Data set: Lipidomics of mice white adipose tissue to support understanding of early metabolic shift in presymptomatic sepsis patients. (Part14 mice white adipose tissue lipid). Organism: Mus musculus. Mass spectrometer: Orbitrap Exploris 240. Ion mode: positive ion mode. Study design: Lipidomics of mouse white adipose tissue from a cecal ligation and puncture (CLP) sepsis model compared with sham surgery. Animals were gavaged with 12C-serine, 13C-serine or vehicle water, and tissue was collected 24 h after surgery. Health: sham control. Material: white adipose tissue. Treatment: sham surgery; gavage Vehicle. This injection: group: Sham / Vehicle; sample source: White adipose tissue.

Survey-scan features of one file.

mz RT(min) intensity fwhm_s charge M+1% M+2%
680.535 2.17 8.2e5 3 2 97 -
685.578 2.18 3.5e6 5 - - -
713.511 2.18 3.1e6 3 1 42 11
690.533 2.18 3.1e6 7 - - -
479.335 2.18 3.1e6 3 1 30 -
313.274 2.18 2.4e6 4 1 22 -
331.284 2.18 1.5e6 4 1 20 -
532.339 2.18 1.1e6 4 1 33 -
397.331 2.18 8.2e5 5 1 28 14
712.514 2.18 7.6e5 4 - - -
706.507 2.18 7.5e5 6 - - -
474.379 2.19 1.9e6 3 1 29 4
480.381 2.19 8.4e5 5 1 31 -
447.099 2.19 8.0e5 5 1 38 25
500.395 2.22 3.2e6 4 1 32 -
228.196 2.23 2.0e6 4 1 17 -
514.411 2.23 1.6e6 4 1 31 -
408.308 2.23 1.3e6 3 1 25 -
459.416 2.23 1.2e6 4 1 30 -
445.400 2.23 7.2e5 3 1 35 -
355.070 2.24 4.5e6 4 1 31 20
431.384 2.24 1.3e6 4 1 33 -
448.185 2.24 1.1e6 4 1 38 23
476.216 2.24 7.9e5 4 1 40 -
690.141 2.26 1.6e6 4 1 61 50
443.352 2.26 9.8e5 4 1 30 -
530.441 2.26 8.1e5 8 1 43 -
540.124 2.28 2.1e6 6 1 42 31
523.097 2.29 1.4e6 5 1 52 35
424.415 2.35 2.3e6 5 1 29 4
519.139 2.36 1.7e6 4 1 47 30
479.334 2.37 9.6e5 5 1 32 -
530.442 2.37 7.5e5 6 1 35 -
474.379 2.37 7.4e5 5 1 28 -
466.426 2.38 1.5e6 5 1 32 -
419.314 2.38 9.0e5 5 1 25 -
394.217 2.40 1.0e6 5 1 27 -
417.298 2.40 8.2e5 4 1 24 -
225.185 2.41 3.0e6 4 1 13 -
468.405 2.41 9.4e5 4 1 31 -
395.316 2.41 9.1e5 4 1 24 -
479.277 2.41 7.4e5 5 1 30 -
690.141 2.42 3.8e6 4 1 59 49
463.303 2.42 1.8e6 5 1 29 -
458.348 2.42 1.2e6 5 1 25 -
203.091 2.42 7.8e5 5 1 9 -
429.089 2.43 5.3e6 4 1 37 25
447.099 2.43 2.2e6 4 1 41 27
486.379 2.43 1.8e6 5 1 35 -
228.196 2.43 1.6e6 4 1 13 -
537.149 2.43 1.3e6 5 1 51 34
431.384 2.43 1.2e6 4 1 23 -
582.207 2.43 9.4e5 5 1 50 39
459.416 2.44 1.2e6 4 1 29 6
484.436 2.46 1.4e6 5 1 34 5
542.442 2.54 1.6e6 5 1 35 -
534.356 2.56 1.8e6 5 1 28 6
547.402 2.59 1.7e6 4 1 35 7
469.081 2.59 9.2e5 4 1 45 23
474.313 2.59 8.9e5 4 1 29 -
447.099 2.61 1.4e6 4 1 42 26
429.089 2.61 1.0e6 4 1 39 24
419.313 2.62 2.6e6 3 1 25 -
442.389 2.62 1.2e6 5 1 30 -
209.190 2.62 8.4e5 4 1 13 -
227.201 2.62 7.5e5 5 1 15 -
431.277 2.63 9.0e5 4 1 36 6
409.295 2.63 7.6e5 4 1 27 -
410.399 2.65 1.7e6 4 1 29 4
328.321 2.69 7.3e5 4 1 25 -
459.383 2.70 1.2e6 5 1 33 5
530.376 2.73 1.1e6 5 1 37 7
457.287 2.73 7.4e5 5 1 28 -
536.431 2.74 8.7e5 4 1 33 8
550.483 2.76 3.4e6 5 1 37 8
522.452 2.76 3.0e6 5 1 38 7
536.467 2.76 1.3e6 4 1 39 7
515.350 2.76 1.1e6 5 1 33 11
255.195 2.77 4.9e6 4 1 17 1
237.185 2.77 1.8e6 4 1 18 -
494.420 2.77 9.0e5 4 1 37 -
211.206 2.84 7.4e5 5 1 14 -
241.074 2.92 5.2e6 4 - - -
642.210 2.92 2.9e6 5 - - -
285.010 2.92 2.8e6 4 - - -
655.206 2.92 1.5e6 5 - - -
281.052 2.92 1.2e6 6 - - -
227.450 2.92 1.1e6 6 - - -
203.086 2.93 5.2e6 4 - - -
225.043 2.93 4.6e6 5 - - -
684.258 2.93 4.0e6 5 1 71 37
429.089 2.93 3.1e6 5 - - -
630.262 2.93 2.7e6 5 - - -
297.083 2.93 2.6e6 5 - - -
227.022 2.93 1.8e6 5 - - -
672.205 2.93 1.7e6 4 - - -
248.059 2.93 1.5e6 4 - - -
207.033 2.93 1.4e6 5 - - -
359.029 2.93 8.3e5 5 - - -
299.062 2.94 3.6e6 5 - - -
